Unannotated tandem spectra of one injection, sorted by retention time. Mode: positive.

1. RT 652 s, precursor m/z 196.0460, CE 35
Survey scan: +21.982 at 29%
{45.0335, 52%}
{63.9821, 34%}
{71.0783, 33%}
{73.0281, 100%}
{78.9262, 35%}
{108.0780, 32%}

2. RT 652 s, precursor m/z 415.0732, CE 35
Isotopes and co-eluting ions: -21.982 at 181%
{219.0310, 100%}
{415.0727, 12%}

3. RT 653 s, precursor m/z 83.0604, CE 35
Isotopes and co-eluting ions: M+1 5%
{42.0337, 100%}

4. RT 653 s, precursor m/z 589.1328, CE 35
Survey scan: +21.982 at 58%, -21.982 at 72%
{197.0489, 35%}
{219.0309, 100%}
{415.0723, 78%}
{589.1318, 9%}

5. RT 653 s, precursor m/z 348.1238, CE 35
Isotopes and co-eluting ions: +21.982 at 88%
{196.0457, 12%}
{197.0490, 100%}

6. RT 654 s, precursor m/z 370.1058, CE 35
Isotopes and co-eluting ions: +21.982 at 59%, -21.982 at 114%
{218.0276, 12%}
{219.0309, 100%}

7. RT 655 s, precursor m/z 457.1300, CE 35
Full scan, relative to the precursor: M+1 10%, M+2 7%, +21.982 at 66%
{283.0695, 100%}
{284.0724, 5%}

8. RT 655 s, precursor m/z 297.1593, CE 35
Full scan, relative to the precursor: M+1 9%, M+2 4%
{59.0602, 100%}
{239.1058, 8%}

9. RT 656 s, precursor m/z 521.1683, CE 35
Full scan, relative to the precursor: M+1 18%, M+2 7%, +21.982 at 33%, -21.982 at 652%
{261.0877, 6%}
{283.0698, 100%}
{284.0724, 4%}

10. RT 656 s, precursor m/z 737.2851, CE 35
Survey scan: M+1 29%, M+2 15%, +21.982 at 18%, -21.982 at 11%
{261.0883, 100%}
{499.1863, 21%}

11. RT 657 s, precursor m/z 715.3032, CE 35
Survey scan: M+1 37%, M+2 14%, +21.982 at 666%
{239.1059, 100%}
{477.2040, 8%}

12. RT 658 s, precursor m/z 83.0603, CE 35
{42.0337, 100%}

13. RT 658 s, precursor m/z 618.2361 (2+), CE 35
{261.0875, 100%}
{499.1858, 32%}

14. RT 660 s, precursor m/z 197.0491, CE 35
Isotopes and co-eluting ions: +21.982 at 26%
{43.0178, 62%}
{70.0966, 61%}
{72.0441, 100%}
{137.1076, 73%}
{162.1555, 62%}
{186.9872, 65%}

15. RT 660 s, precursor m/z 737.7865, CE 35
{261.0876, 100%}
{262.0905, 8%}
{499.1857, 17%}
{500.1883, 4%}

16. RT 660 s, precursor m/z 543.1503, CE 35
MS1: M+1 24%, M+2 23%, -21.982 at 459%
{283.0695, 100%}
{284.0724, 4%}
{543.1497, 6%}

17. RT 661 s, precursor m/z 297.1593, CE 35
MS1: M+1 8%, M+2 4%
{59.0602, 100%}
{239.1057, 7%}

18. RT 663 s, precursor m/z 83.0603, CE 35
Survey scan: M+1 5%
{42.0337, 100%}

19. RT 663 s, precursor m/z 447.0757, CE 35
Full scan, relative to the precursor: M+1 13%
{283.0695, 100%}
{284.0724, 6%}

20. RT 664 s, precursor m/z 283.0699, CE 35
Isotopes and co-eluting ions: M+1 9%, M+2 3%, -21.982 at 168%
{64.0278, 3%}
{64.9571, 3%}
{66.9310, 3%}
{118.9714, 8%}
{283.0694, 100%}

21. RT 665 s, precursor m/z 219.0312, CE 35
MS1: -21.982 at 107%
{45.0332, 100%}
{96.0439, 70%}
{108.0419, 66%}
{155.9386, 70%}
{168.9680, 82%}

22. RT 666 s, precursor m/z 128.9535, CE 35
{42.0338, 37%}
{44.0494, 41%}
{58.0651, 27%}
{59.0602, 38%}
{62.9815, 100%}
{68.0491, 35%}
{111.0912, 61%}
{128.9532, 98%}

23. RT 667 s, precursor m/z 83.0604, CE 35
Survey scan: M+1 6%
{42.0337, 100%}

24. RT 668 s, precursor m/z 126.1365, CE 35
{50.0405, 44%}
{57.8967, 53%}
{62.0885, 100%}

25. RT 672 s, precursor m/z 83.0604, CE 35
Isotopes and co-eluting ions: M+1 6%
{42.0337, 100%}

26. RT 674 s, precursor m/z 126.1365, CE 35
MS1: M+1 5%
{50.0648, 68%}
{62.0886, 100%}
{109.0759, 74%}

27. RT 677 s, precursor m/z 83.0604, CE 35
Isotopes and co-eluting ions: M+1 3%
{42.0337, 100%}

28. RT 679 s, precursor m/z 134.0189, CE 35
{44.0493, 94%}
{76.9116, 60%}
{92.0591, 100%}
{95.9343, 51%}

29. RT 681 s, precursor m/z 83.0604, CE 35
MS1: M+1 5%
{42.0337, 100%}

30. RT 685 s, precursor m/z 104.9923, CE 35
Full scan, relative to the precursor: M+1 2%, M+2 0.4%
{44.0494, 14%}
{45.0334, 7%}
{64.0155, 100%}
{88.0753, 23%}

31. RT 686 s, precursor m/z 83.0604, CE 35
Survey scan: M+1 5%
{42.0337, 100%}

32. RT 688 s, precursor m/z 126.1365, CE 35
{53.0384, 83%}
{62.0886, 100%}
{85.9595, 84%}
{102.9241, 77%}
{109.0760, 93%}

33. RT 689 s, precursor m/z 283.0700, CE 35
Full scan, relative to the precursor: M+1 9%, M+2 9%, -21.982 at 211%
{72.0669, 31%}
{125.8907, 29%}
{165.1390, 34%}
{279.9259, 35%}
{283.0691, 100%}

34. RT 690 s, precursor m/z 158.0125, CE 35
{57.0697, 17%}
{58.0649, 100%}
{75.0338, 12%}

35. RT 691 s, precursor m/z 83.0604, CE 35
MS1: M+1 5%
{42.0337, 100%}

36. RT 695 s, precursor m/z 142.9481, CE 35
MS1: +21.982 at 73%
{42.0337, 9%}
{43.0177, 35%}
{57.0691, 4%}
{61.0282, 100%}

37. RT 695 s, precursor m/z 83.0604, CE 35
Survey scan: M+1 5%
{42.0337, 100%}

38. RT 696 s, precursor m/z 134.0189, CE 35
{63.4546, 89%}
{63.5727, 97%}
{63.6407, 90%}
{65.5702, 86%}
{68.1407, 88%}
{70.1059, 89%}
{75.6290, 91%}
{83.4235, 87%}
{116.2801, 89%}
{126.6937, 100%}

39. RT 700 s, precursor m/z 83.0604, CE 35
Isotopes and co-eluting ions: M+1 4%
{42.0337, 100%}

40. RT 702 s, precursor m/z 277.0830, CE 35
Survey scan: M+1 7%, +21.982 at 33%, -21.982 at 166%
{120.0031, 100%}
{124.1477, 58%}
{147.1122, 91%}
{155.2043, 61%}
{277.0833, 78%}

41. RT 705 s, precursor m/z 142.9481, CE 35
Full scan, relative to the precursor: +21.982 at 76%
{42.0337, 6%}
{43.0177, 36%}
{43.9999, 4%}
{61.0282, 100%}

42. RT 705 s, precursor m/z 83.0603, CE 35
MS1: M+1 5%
{42.0337, 100%}

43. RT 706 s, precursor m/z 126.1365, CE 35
{40.9582, 57%}
{47.0601, 54%}
{62.0885, 100%}
{72.9280, 67%}

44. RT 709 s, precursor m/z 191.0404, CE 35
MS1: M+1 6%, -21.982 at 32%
{41.9835, 13%}
{62.9815, 35%}
{89.0740, 12%}
{99.9928, 35%}
{148.1117, 13%}
{173.0292, 21%}
{187.0775, 12%}
{191.0400, 100%}

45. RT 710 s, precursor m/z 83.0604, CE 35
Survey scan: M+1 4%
{42.0337, 100%}

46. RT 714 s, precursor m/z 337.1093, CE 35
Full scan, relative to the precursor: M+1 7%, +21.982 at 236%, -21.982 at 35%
{50.7248, 7%}
{64.6887, 3%}
{104.8004, 3%}
{110.5060, 3%}
{128.6555, 5%}
{138.6312, 4%}
{173.0298, 4%}
{191.0400, 100%}
{225.2020, 4%}

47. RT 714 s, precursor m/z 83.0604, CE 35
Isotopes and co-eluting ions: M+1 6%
{42.0337, 100%}

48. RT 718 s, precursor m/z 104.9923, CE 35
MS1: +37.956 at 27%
{50.7249, 25%}
{59.7680, 11%}
{64.0156, 100%}
{73.4282, 12%}
{73.7471, 13%}
{76.3191, 12%}
{76.6248, 12%}
{86.8488, 11%}
{88.1835, 11%}

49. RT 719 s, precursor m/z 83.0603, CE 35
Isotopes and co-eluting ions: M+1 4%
{42.0337, 100%}

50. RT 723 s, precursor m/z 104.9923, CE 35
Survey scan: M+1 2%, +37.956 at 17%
{42.3420, 15%}
{44.0493, 15%}
{48.2081, 14%}
{50.7250, 21%}
{59.0988, 15%}
{59.8666, 15%}
{60.5343, 13%}
{62.4481, 14%}
{64.0156, 100%}
{76.5357, 15%}
{88.3530, 13%}
{93.1849, 14%}
{94.2906, 13%}

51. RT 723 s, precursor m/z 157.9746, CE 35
{57.0698, 21%}
{58.0649, 100%}
{147.0864, 12%}

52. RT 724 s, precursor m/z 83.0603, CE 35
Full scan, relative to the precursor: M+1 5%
{42.0337, 100%}

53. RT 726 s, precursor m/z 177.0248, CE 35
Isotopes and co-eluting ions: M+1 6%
{45.0334, 35%}
{51.0203, 26%}
{55.9549, 28%}
{62.9815, 86%}
{76.9566, 39%}
{134.0962, 93%}
{139.8811, 31%}
{159.9977, 80%}
{177.0248, 100%}

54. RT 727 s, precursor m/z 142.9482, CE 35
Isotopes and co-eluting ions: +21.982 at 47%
{42.0337, 14%}
{43.0177, 34%}
{46.9235, 4%}
{61.0282, 100%}

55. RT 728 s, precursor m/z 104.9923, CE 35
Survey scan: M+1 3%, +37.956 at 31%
{50.7255, 21%}
{63.4877, 13%}
{64.0155, 100%}
{86.7394, 14%}
{91.5206, 14%}
{94.1282, 13%}
{95.0490, 24%}
{99.4796, 12%}

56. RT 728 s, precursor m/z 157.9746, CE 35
{57.0697, 21%}
{58.0649, 100%}
{78.9957, 15%}
{85.0646, 24%}

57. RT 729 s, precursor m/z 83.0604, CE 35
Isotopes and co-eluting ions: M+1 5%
{42.0337, 100%}

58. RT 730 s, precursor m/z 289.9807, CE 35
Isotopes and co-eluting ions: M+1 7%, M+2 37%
{57.3751, 52%}
{71.3482, 48%}
{71.5327, 49%}
{88.0753, 74%}
{89.8044, 48%}
{149.5966, 61%}
{149.6079, 100%}
{149.6206, 93%}
{222.3882, 51%}
{269.1283, 57%}
{273.4488, 59%}

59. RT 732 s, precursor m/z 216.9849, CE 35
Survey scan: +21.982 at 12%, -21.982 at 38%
{124.9371, 100%}
{146.0225, 56%}
{167.0631, 70%}
{198.9741, 68%}

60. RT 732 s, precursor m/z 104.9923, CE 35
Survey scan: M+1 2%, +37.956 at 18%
{42.9092, 13%}
{64.0156, 100%}
{95.0489, 23%}

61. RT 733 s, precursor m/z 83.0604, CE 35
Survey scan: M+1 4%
{42.0337, 100%}

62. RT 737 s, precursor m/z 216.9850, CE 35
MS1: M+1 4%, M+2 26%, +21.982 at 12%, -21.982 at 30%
{55.0571, 51%}
{63.9758, 58%}
{124.9372, 100%}

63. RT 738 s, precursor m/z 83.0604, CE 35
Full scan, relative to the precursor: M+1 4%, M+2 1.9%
{42.0337, 100%}

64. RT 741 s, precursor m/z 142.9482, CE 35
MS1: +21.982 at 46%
{40.0613, 4%}
{42.0337, 12%}
{43.0177, 33%}
{61.0282, 100%}

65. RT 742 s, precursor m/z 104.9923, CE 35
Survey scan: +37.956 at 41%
{44.3396, 16%}
{50.7256, 20%}
{54.7660, 17%}
{64.0156, 100%}
{67.1385, 19%}
{77.0385, 18%}
{82.1665, 17%}
{95.0490, 27%}
{99.3861, 16%}

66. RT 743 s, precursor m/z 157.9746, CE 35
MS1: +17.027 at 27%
{47.9695, 11%}
{57.0697, 18%}
{58.0649, 100%}
{81.0698, 13%}

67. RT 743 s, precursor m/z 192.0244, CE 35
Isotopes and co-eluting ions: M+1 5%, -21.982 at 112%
{62.9815, 100%}
{75.9668, 16%}
{174.0132, 19%}
{192.0242, 32%}

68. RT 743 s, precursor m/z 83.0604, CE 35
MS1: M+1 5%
{42.0337, 100%}

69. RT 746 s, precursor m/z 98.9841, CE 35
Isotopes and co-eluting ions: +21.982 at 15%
{41.0384, 2%}
{42.0337, 2%}
{43.0177, 6%}
{47.0550, 2%}
{58.0264, 2%}
{98.9839, 100%}

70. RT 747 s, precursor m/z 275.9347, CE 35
{47.2140, 27%}
{49.6299, 30%}
{50.7251, 100%}
{53.2306, 27%}
{69.3145, 35%}
{72.8388, 30%}
{74.6089, 29%}
{89.8520, 26%}
{100.0898, 26%}
{107.0689, 25%}
{156.4038, 31%}
{178.2833, 40%}
{178.2911, 47%}
{193.4253, 30%}

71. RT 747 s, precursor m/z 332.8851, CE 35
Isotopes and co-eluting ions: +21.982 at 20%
{84.0442, 60%}
{91.0539, 85%}
{101.0168, 69%}
{117.9592, 97%}
{119.0851, 75%}
{141.0732, 53%}
{149.0597, 77%}
{159.9694, 100%}
{175.9693, 48%}
{180.8147, 53%}
{206.9601, 50%}
{320.9751, 57%}

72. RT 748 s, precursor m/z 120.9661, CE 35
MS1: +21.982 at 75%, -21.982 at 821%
{76.8827, 71%}
{77.0384, 59%}
{78.8825, 60%}
{79.0538, 58%}
{87.0707, 63%}
{104.0572, 100%}

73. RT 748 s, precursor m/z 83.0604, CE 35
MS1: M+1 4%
{42.0337, 100%}

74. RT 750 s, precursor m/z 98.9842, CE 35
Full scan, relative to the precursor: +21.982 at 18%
{43.0177, 3%}
{62.9629, 1%}
{98.9839, 100%}

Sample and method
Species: Homo sapiens
Instrument: Thermo Orbitrap Fusion Lumos Tribrid
Study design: CAR-T cells generated from leukapheresis products of short-term responder leukemia patients were cultured with or without rapamycin to transiently inhibit mTOR. Metabolomics tested how mTOR inhibition changes the CAR-T cell metabolome.
This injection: method: HILIC positive mode; material: CAR-T cells; treatment: rapamycin (mTOR inhibitor); health: leukemia, short-term responder to CD19 CAR T therapy; outcome: Short term responders
Project: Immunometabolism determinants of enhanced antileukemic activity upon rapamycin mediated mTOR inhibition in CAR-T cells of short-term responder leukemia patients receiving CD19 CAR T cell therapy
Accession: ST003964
